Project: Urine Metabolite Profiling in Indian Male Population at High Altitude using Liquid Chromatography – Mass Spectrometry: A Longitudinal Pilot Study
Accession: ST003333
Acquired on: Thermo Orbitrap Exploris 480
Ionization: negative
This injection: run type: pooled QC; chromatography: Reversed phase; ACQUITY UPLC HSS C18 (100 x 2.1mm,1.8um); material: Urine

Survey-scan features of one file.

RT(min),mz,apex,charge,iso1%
0.03,146.938,1.0e7,1,2
0.03,336.858,5.7e6,-,-
0.03,102.949,5.0e6,-,-
0.03,180.899,5.0e6,-,-
0.03,170.870,3.6e6,-,-
0.03,326.829,3.0e6,-,-
0.05,136.910,5.6e6,-,-
0.05,172.867,2.1e6,-,-
0.06,164.836,7.0e6,-,-
0.10,195.810,1.2e7,-,-
0.10,151.061,3.9e6,-,-
0.10,127.015,2.7e6,-,-
0.15,112.051,1.1e7,-,-
0.18,177.040,4.2e6,-,-
0.26,151.061,3.7e6,-,-
0.26,134.061,3.5e6,-,-
0.31,119.035,3.0e6,-,-
0.34,112.051,1.1e7,-,-
0.36,129.019,2.7e6,-,-
0.42,199.804,1.7e7,1,3
0.44,112.051,9.9e6,-,-
0.44,151.061,3.5e6,-,-
0.45,128.035,1.5e7,-,-
0.45,134.061,2.7e6,-,-
0.49,177.040,3.9e6,-,-
0.52,201.801,3.6e6,-,-
0.52,116.928,2.2e6,-,-
0.52,255.821,2.1e6,-,-
0.57,162.839,1.2e7,-,-
0.57,160.842,1.2e7,-,-
0.57,207.836,2.5e6,-,-
0.58,148.949,5.3e6,1,14
0.58,119.035,2.8e6,-,-
0.60,252.900,3.3e6,-,-
0.60,254.898,3.3e6,1,23
0.62,174.956,1.6e7,-,-
0.62,516.895,1.2e7,1,45
0.62,500.918,1.0e7,-,-
0.62,532.873,4.4e6,-,-
0.62,472.923,4.2e6,-,-
0.62,602.881,3.7e6,1,50
0.62,376.909,3.6e6,-,-
0.62,278.907,3.3e6,-,-
0.62,392.887,3.3e6,1,26
0.62,378.906,2.9e6,1,29
0.62,586.903,2.7e6,-,-
0.62,473.924,2.4e6,-,-
0.63,130.983,1.0e7,1,14
0.63,501.919,6.5e6,-,-
0.63,502.915,5.1e6,1,42
0.63,418.893,3.9e6,1,16
0.63,304.913,2.3e6,-,-
0.63,266.924,2.3e6,-,-
0.63,474.920,2.3e6,1,39
0.65,126.031,9.5e6,-,-
0.65,470.903,6.1e6,-,-
0.65,454.925,4.7e6,1,40
0.65,146.961,3.3e6,-,-
0.65,540.910,2.7e6,-,-
0.65,556.888,2.5e6,-,-
0.65,584.883,2.3e6,-,-
0.65,276.953,2.3e6,-,-
0.66,114.989,1.2e7,-,-
0.66,159.979,8.2e6,1,8
0.66,340.945,7.0e6,-,-
0.66,244.963,3.3e6,1,27
0.68,174.956,1.7e7,-,-
0.70,164.935,1.7e7,-,-
0.70,254.916,1.3e7,-,-
0.70,102.957,2.3e6,-,-
0.71,216.918,1.4e7,-,-
0.71,260.882,9.9e6,-,-
0.71,358.849,7.7e6,-,-
0.71,164.957,5.0e6,-,-
0.71,374.823,3.3e6,-,-
0.73,154.918,1.0e7,-,-
0.73,193.035,7.2e6,-,-
0.73,216.928,6.7e6,-,-
0.73,296.859,4.8e6,-,-
0.73,176.900,4.3e6,-,-
0.73,156.915,3.2e6,-,-
0.73,336.887,2.6e6,-,-
0.73,244.887,2.3e6,-,-
0.73,318.831,2.1e6,-,-
0.75,154.928,9.9e6,-,-
0.75,234.859,4.5e6,-,-
0.75,236.856,2.8e6,-,-
0.75,250.833,2.5e6,-,-
0.76,154.062,9.3e6,-,-
0.76,108.902,2.8e6,-,-
0.76,234.868,2.5e6,-,-
0.78,119.947,9.8e6,-,-
0.78,121.944,3.0e6,-,-
0.80,217.048,1.5e7,1,6
0.80,245.043,5.8e6,-,-
0.80,177.040,5.2e6,-,-
0.80,189.034,4.1e6,-,-
0.80,124.007,2.8e6,-,-
0.81,256.059,1.7e7,1,9
0.81,126.031,1.6e7,-,-
